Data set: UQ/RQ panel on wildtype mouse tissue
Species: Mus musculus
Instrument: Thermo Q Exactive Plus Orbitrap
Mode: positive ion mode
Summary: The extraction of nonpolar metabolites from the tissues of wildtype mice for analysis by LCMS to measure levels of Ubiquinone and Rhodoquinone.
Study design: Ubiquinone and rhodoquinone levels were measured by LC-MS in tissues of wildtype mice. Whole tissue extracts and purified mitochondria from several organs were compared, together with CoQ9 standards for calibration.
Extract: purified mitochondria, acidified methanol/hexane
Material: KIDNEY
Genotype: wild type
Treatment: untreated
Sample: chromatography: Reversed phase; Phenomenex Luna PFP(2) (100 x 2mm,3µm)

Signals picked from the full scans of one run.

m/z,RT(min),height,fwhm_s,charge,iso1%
708.510,4.70,1.1e7,5,1,48
736.542,4.70,4.8e6,3,1,55
701.409,4.70,3.0e6,5,1,43
726.461,4.70,2.9e6,5,1,50
607.391,4.70,2.9e6,3,1,40
732.940,4.70,1.4e6,3,2,80
712.425,4.70,1.0e6,3,2,92
663.221,4.70,8.3e5,3,1,47
663.688,4.70,7.9e5,3,1,44
792.601,4.70,6.9e5,2,1,66
711.926,4.70,6.4e5,3,-,-
691.408,4.70,4.1e5,2,2,127
785.497,4.70,3.4e5,3,1,33
734.433,4.70,3.2e5,2,2,48
798.484,4.70,3.0e5,3,-,-
663.756,4.70,2.9e5,3,1,43
663.153,4.70,2.6e5,3,1,51
685.190,4.70,2.2e5,5,1,45
685.680,4.70,2.1e5,5,1,44
680.480,4.71,1.9e7,5,1,49
750.521,4.71,2.3e6,5,1,51
731.489,4.71,1.0e6,4,-,-
833.582,4.71,1.0e6,3,-,-
762.558,4.71,1.0e6,3,1,51
722.502,4.71,9.9e5,5,1,58
832.537,4.71,9.7e5,5,-,-
806.405,4.71,5.9e5,4,-,-
807.405,4.71,5.9e5,5,1,79
836.567,4.71,5.1e5,3,1,59
706.495,4.71,4.5e5,4,-,-
975.770,4.71,3.9e5,5,1,71
861.627,4.71,3.7e5,5,1,69
766.377,4.71,2.8e5,5,1,63
799.469,4.71,2.4e5,4,1,29
774.559,4.71,2.4e5,3,1,75
682.957,4.72,2.4e5,3,1,40
667.529,4.74,2.1e6,3,-,-
849.598,4.74,1.3e6,5,1,54
867.604,4.74,7.4e5,2,1,56
847.580,4.74,6.1e5,3,1,57
922.626,4.74,5.8e5,2,-,-
819.596,4.74,5.2e5,4,1,52
761.590,4.74,4.4e5,7,-,-
662.577,4.74,3.8e5,2,-,-
645.545,4.74,3.7e5,3,-,-
812.709,4.74,3.4e5,5,-,-
844.642,4.74,2.6e5,8,-,-
921.606,4.74,2.6e5,2,-,-
787.605,4.74,2.6e5,7,-,-
669.525,4.74,2.5e5,2,-,-
845.631,4.74,2.4e5,6,-,-
675.514,4.75,1.9e5,3,1,39
733.538,4.78,4.9e5,3,1,47
885.656,4.78,2.7e5,3,1,61
728.583,4.78,2.4e5,4,-,-
735.547,4.78,2.1e5,4,-,-
833.606,4.79,1.8e6,5,1,51
617.511,4.79,1.3e6,2,1,41
689.530,4.79,2.7e5,5,-,-
730.577,4.79,2.0e5,4,-,-
643.524,4.80,1.6e6,3,1,42
709.532,4.80,1.2e6,2,1,42
791.558,4.80,9.2e5,3,1,57
851.608,4.80,7.7e5,6,1,57
704.582,4.80,5.4e5,2,1,45
683.521,4.80,4.6e5,4,-,-
786.605,4.80,3.3e5,10,-,-
657.500,4.80,2.9e5,3,1,44
638.575,4.80,2.4e5,3,1,45
828.654,4.80,2.4e5,5,1,83
678.567,4.80,2.3e5,4,1,45
830.665,4.80,2.2e5,4,-,-
619.526,4.81,3.3e5,4,-,-
755.574,4.81,3.0e5,4,1,50
781.590,4.81,2.8e5,5,-,-
685.563,4.81,2.4e5,4,1,48
688.626,4.81,2.2e5,4,1,40
738.506,4.81,2.0e5,7,-,-
668.596,4.82,1.2e7,4,1,46
646.614,4.82,6.9e6,5,1,47
628.604,4.82,4.8e6,5,1,46
684.572,4.82,4.7e5,5,-,-
703.543,4.82,3.6e5,9,-,-
666.644,4.82,3.0e5,7,1,45
967.753,4.82,2.1e5,5,1,62
616.571,4.84,3.4e5,7,-,-
743.579,4.85,3.8e5,5,1,59
847.623,4.85,1.9e5,5,-,-
620.599,4.86,2.3e6,5,1,43
998.289,4.86,2.3e6,3,1,74
602.588,4.86,1.9e6,5,1,43
642.581,4.86,1.7e6,6,1,46
769.592,4.86,9.3e5,5,1,55
795.611,4.86,9.0e5,4,1,52
790.658,4.86,1.9e5,3,1,49
865.629,4.88,8.7e5,6,1,62
717.561,4.88,2.1e5,10,1,51
864.268,4.89,1.1e6,3,1,81
819.591,4.89,1.1e6,3,1,60
814.631,4.89,2.6e5,4,1,70
737.567,4.94,2.0e5,4,-,-
660.623,4.95,2.1e5,5,1,49
613.555,4.96,2.3e5,6,1,37
711.551,4.97,1.1e6,3,1,46
706.598,4.97,5.4e5,4,1,47
727.523,4.97,2.5e5,2,1,49
783.608,4.97,2.3e5,6,1,67
835.631,4.97,2.0e5,3,1,57
610.185,4.98,2.9e7,4,1,58
685.539,4.98,1.4e6,4,1,46
631.113,4.98,6.6e5,4,1,62
680.584,4.98,5.4e5,4,1,47
750.406,4.98,4.7e5,4,1,73
647.457,4.98,3.5e5,4,1,55
701.513,4.98,3.3e5,3,1,46
731.583,4.98,2.6e5,6,-,-
638.216,4.98,2.6e5,4,1,58
943.753,4.98,2.5e5,7,1,66
659.515,4.98,2.1e5,4,1,37
610.389,4.98,2.0e5,4,1,60
609.977,4.98,2.0e5,4,1,63
831.584,4.99,8.9e5,4,1,58
917.723,4.99,3.4e5,6,-,-
757.591,4.99,2.8e5,6,1,54
656.596,5.00,1.3e6,6,1,48
635.617,5.00,5.7e5,8,-,-
937.745,5.00,3.1e5,5,1,61
911.727,5.01,4.1e5,7,1,62
634.614,5.03,1.2e6,8,-,-
616.601,5.03,1.0e6,7,1,44
833.604,5.04,1.8e6,5,1,60
771.610,5.04,1.0e6,5,1,55
746.599,5.04,3.2e5,4,-,-
787.592,5.04,2.0e5,6,-,-
828.648,5.05,3.8e5,6,1,64
795.628,5.06,7.2e6,3,1,66
849.636,5.06,1.1e6,7,1,58
941.730,5.06,2.9e5,11,1,68
853.552,5.06,2.8e5,5,-,-
819.622,5.07,1.0e6,4,1,49
818.613,5.07,7.6e5,4,-,-
814.672,5.07,7.1e5,4,1,67
817.607,5.07,7.0e5,5,-,-
854.561,5.07,5.6e5,4,1,70
980.278,5.07,5.2e5,8,1,94
853.559,5.07,3.6e5,4,-,-
648.629,5.08,1.6e7,7,1,47
630.619,5.09,1.1e7,7,1,47
670.610,5.09,1.0e7,9,1,47
686.583,5.09,4.3e5,8,1,52
865.624,5.09,4.1e5,3,1,64
860.680,5.09,3.8e5,3,1,67
612.609,5.09,2.6e5,7,-,-
838.616,5.11,4.6e5,6,1,61
849.598,5.13,2.7e5,3,1,62
739.595,5.13,2.5e5,4,1,48
622.614,5.14,1.7e6,8,1,44
604.604,5.14,1.5e6,7,1,41
644.595,5.15,1.6e6,6,1,45
727.565,5.15,1.4e6,4,1,60
744.592,5.15,1.4e6,3,1,59
916.683,5.15,7.8e5,7,-,-
765.517,5.15,4.7e5,4,1,61
713.561,5.15,4.2e5,6,1,47
603.523,5.15,3.2e5,16,-,-
708.616,5.15,2.0e5,7,1,48
749.547,5.16,2.6e6,3,1,60
919.733,5.16,5.2e5,7,1,60
915.704,5.16,3.9e5,6,-,-
868.712,5.16,2.8e5,10,1,64
889.681,5.16,2.5e5,8,1,66
668.662,5.16,2.2e5,7,1,41
971.708,5.16,2.2e5,6,1,63
811.624,5.16,2.0e5,17,-,-
907.694,5.17,3.4e5,12,1,59
997.724,5.18,4.7e5,4,1,61
945.699,5.18,2.0e5,4,1,67
824.655,5.19,1.4e6,4,1,65
893.719,5.19,7.7e5,10,1,56
917.694,5.19,6.5e5,6,1,45
933.705,5.19,2.9e5,11,1,63
688.552,5.19,2.2e5,4,-,-
846.631,5.19,2.2e5,5,1,70
938.286,5.20,7.7e5,4,1,88
839.672,5.21,2.3e5,15,1,59
939.756,5.21,2.0e5,17,1,75
913.739,5.22,2.8e5,14,-,-
947.706,5.26,4.1e5,5,1,66
799.641,5.26,2.9e5,7,1,57
844.677,5.26,2.1e5,6,1,61
942.749,5.26,1.9e5,13,-,-
773.634,5.27,3.1e5,6,1,53
817.633,5.27,2.4e5,4,1,54
943.746,5.27,2.1e5,14,1,68
655.600,5.28,2.1e5,6,-,-
686.438,5.29,4.8e5,27,1,25
684.204,5.30,1.4e7,4,1,65
705.131,5.30,3.2e5,4,1,65
662.648,5.30,2.0e5,9,1,46
684.623,5.30,1.9e5,9,1,51
658.611,5.31,8.3e5,7,1,48
636.630,5.32,9.5e5,8,1,47
618.619,5.32,7.4e5,7,1,47
793.621,5.32,2.3e5,9,-,-
869.721,5.33,8.2e5,13,1,57
780.631,5.34,2.2e5,4,1,64
863.689,5.34,2.0e5,9,1,75
816.601,5.37,7.5e5,4,1,73
921.750,5.37,7.0e5,12,1,57
794.623,5.37,2.6e5,6,-,-
895.735,5.38,1.2e6,13,1,60
741.600,5.38,2.4e5,6,1,51
843.701,5.39,2.9e5,13,-,-
917.717,5.40,6.8e5,6,1,71
865.691,5.40,3.5e5,19,1,78
901.663,5.40,3.4e5,7,1,58
715.583,5.40,2.8e5,4,1,48
847.619,5.40,2.2e5,4,1,58
891.702,5.41,8.9e5,6,1,65
909.710,5.42,4.6e5,15,1,62
883.693,5.42,3.8e5,11,1,59
973.725,5.44,2.4e6,4,1,69
867.706,5.44,8.5e5,9,1,54
968.771,5.44,6.5e5,4,1,72
989.699,5.44,5.0e5,4,1,68
628.375,5.44,2.9e5,5,1,42
935.723,5.44,2.8e5,16,1,61
864.690,5.44,1.9e5,2,-,-
824.599,5.45,9.1e5,4,1,60
919.739,5.45,7.7e5,9,-,-
885.683,5.47,3.7e5,7,1,65
893.720,5.48,1.2e6,8,-,-
615.580,5.49,3.0e6,13,1,42
931.712,5.49,2.6e5,7,1,65
977.727,5.49,1.9e5,8,1,52
949.723,5.50,2.7e6,4,1,69
923.710,5.50,1.7e6,7,1,65
897.695,5.50,1.3e6,4,1,61
944.768,5.50,5.5e5,5,1,74
965.694,5.50,5.1e5,4,1,63
939.680,5.50,3.0e5,6,1,63
913.663,5.50,2.3e5,2,-,-
672.625,5.51,5.7e6,5,1,48
871.684,5.51,5.0e5,13,1,60
845.662,5.51,3.1e5,13,1,54
721.578,5.52,7.1e5,5,-,-
847.623,5.52,3.1e5,3,1,57
722.593,5.52,2.9e5,5,1,42
650.644,5.54,9.5e6,7,1,48
614.624,5.54,2.0e5,7,-,-
632.633,5.55,7.4e6,7,1,48
857.546,5.55,2.2e5,6,1,61
817.609,5.56,3.6e7,5,1,59
812.655,5.56,2.0e7,5,1,60
795.629,5.56,1.9e7,5,1,61
833.581,5.56,3.8e6,6,1,60
713.548,5.56,4.6e5,5,1,52
840.687,5.56,3.8e5,6,1,84
603.440,5.56,3.1e5,5,1,50
631.628,5.56,2.9e5,6,-,-
817.925,5.56,2.9e5,5,1,53
898.547,5.56,2.4e5,8,1,68
817.286,5.56,2.2e5,6,-,-
659.503,5.56,2.0e5,5,1,62
645.489,5.57,4.4e5,5,1,47
817.862,5.57,2.9e5,5,-,-
824.086,5.59,2.0e5,7,-,-
899.708,5.61,4.7e6,4,1,62
873.693,5.61,2.2e6,9,1,59
894.740,5.61,1.4e6,10,-,-
868.731,5.61,6.3e5,10,-,-
821.659,5.61,5.6e5,4,1,56
892.704,5.61,4.0e5,5,-,-
847.677,5.62,1.4e6,5,1,57
915.681,5.62,8.2e5,4,1,61
975.739,5.62,7.8e5,5,1,69
842.719,5.62,3.9e5,9,1,64
889.664,5.62,3.9e5,11,1,62
871.737,5.63,6.7e5,11,1,57
769.630,5.63,3.1e5,5,1,57
863.648,5.63,3.0e5,8,1,57
949.724,5.65,1.6e6,5,1,68
808.605,5.65,8.5e5,9,1,61
944.768,5.66,3.8e5,5,1,86
965.696,5.66,3.6e5,4,1,64
924.770,5.67,3.2e5,7,-,-
897.748,5.68,9.9e5,12,1,56
852.629,5.68,3.0e5,6,1,65
869.728,5.78,6.8e5,20,-,-
895.742,5.80,1.2e6,19,-,-
861.692,5.81,3.1e5,7,1,55
835.688,5.82,2.0e5,6,1,60
951.741,5.83,3.2e6,6,1,67
967.712,5.83,9.0e5,6,1,66
946.786,5.83,7.8e5,6,1,72
920.770,5.85,1.5e6,6,-,-
925.725,5.86,6.1e6,6,1,65
941.697,5.86,1.6e6,6,1,63
921.762,5.86,1.2e6,14,-,-
959.745,5.86,3.2e5,4,1,70
885.676,5.88,3.5e5,6,-,-
884.659,5.89,3.8e5,5,-,-
758.222,5.90,9.0e6,7,1,73
779.150,5.90,3.1e5,6,1,73
913.723,5.91,3.0e5,9,1,63
917.697,5.93,2.6e6,8,1,63
959.681,5.93,2.4e5,7,1,75
794.638,5.93,2.2e5,7,-,-
901.724,5.94,1.2e7,7,1,63
896.768,5.94,3.3e6,7,1,64
879.742,5.94,2.4e5,9,1,60
849.694,5.96,4.1e6,7,1,59
844.739,5.96,1.4e6,7,1,62
870.754,5.97,2.2e6,10,1,62
823.678,5.97,1.7e6,7,1,58
865.667,5.97,9.5e5,9,1,59
818.731,5.97,5.7e5,6,1,56
839.649,5.97,3.8e5,10,1,63
792.713,5.99,2.4e5,6,1,58
875.709,6.00,7.0e6,10,1,61
891.682,6.00,1.7e6,10,1,64
797.662,6.01,7.9e5,7,1,52
771.643,6.02,2.5e5,9,1,48
808.662,6.03,1.2e6,6,1,63
810.680,6.05,3.2e5,7,-,-
977.757,6.07,4.4e5,6,1,68
939.740,6.07,2.6e5,9,1,66
640.588,6.08,4.6e5,34,-,-
925.768,6.08,2.7e5,15,-,-
979.770,6.12,4.5e5,8,1,70
901.716,6.15,2.0e6,4,1,62
641.592,6.15,2.2e5,34,-,-
880.719,6.16,3.8e6,6,1,67
935.745,6.16,2.2e5,7,1,71
885.673,6.17,8.8e6,6,1,64
863.697,6.17,2.7e6,6,1,63
889.722,6.17,6.4e5,9,1,55
879.686,6.19,2.0e5,7,-,-
837.696,6.20,3.8e5,9,1,52
905.704,6.20,1.9e5,7,1,60
811.688,6.21,2.2e5,11,-,-
953.757,6.27,2.4e6,9,1,67
969.728,6.27,6.5e5,8,1,71
927.741,6.28,4.8e6,9,1,67
943.715,6.28,1.3e6,7,1,63
922.786,6.28,1.0e6,7,1,78
948.803,6.28,4.7e5,7,1,69
901.727,6.31,3.5e6,9,1,64
919.713,6.36,2.7e6,10,1,63
903.740,6.37,1.6e7,8,1,64
898.785,6.38,6.1e6,7,1,62
601.519,6.39,5.8e5,6,1,39
881.753,6.39,5.1e5,8,1,48
630.619,6.39,2.5e5,9,1,46
633.638,6.40,2.1e5,9,-,-
872.770,6.41,6.9e6,8,1,61
855.744,6.41,4.7e5,7,1,59
846.755,6.42,3.1e6,8,1,57
877.725,6.43,1.7e7,9,1,61
851.710,6.43,7.2e6,10,1,58
893.699,6.43,3.0e6,11,1,63
867.683,6.45,1.3e6,13,1,59
820.739,6.46,1.4e6,7,1,54
825.694,6.47,3.5e6,7,1,58
841.667,6.48,7.6e5,8,1,55
799.679,6.49,6.3e5,7,1,55
794.726,6.49,2.1e5,7,-,-
610.576,6.54,2.5e5,32,1,39
929.756,6.57,2.1e6,17,1,63
945.726,6.57,6.9e5,19,1,66
924.796,6.57,4.2e5,29,1,74
668.619,6.58,9.6e5,29,1,46
981.788,6.59,2.8e5,19,1,75
917.754,6.63,4.3e5,11,1,63
891.741,6.66,1.8e6,8,1,60
638.608,6.66,6.8e5,18,1,47
907.715,6.66,6.8e5,8,1,62
886.797,6.66,3.9e5,7,1,59
666.640,6.66,3.8e5,25,-,-
933.726,6.66,2.5e5,10,1,59
865.726,6.67,1.9e6,7,1,59
860.772,6.67,4.4e5,7,1,59
881.700,6.68,6.8e5,8,1,63
839.710,6.71,8.8e5,7,1,59
855.681,6.71,3.3e5,7,1,60
834.755,6.71,2.0e5,7,1,55
696.650,6.74,8.0e5,22,1,51
813.698,6.74,1.9e5,9,1,59
853.169,6.76,3.0e5,7,1,80
874.263,6.76,2.7e5,8,-,-
832.241,6.77,5.2e6,9,1,79
955.771,6.77,1.1e6,22,1,70
971.740,6.77,4.0e5,21,1,66
875.263,6.77,2.4e5,9,1,82
947.736,6.82,5.7e5,27,1,63
973.744,6.82,3.8e5,11,1,59
931.769,6.85,1.8e6,8,1,65
926.817,6.85,5.9e5,8,1,59
921.729,6.86,3.4e6,10,1,63
905.756,6.87,1.6e7,9,1,63
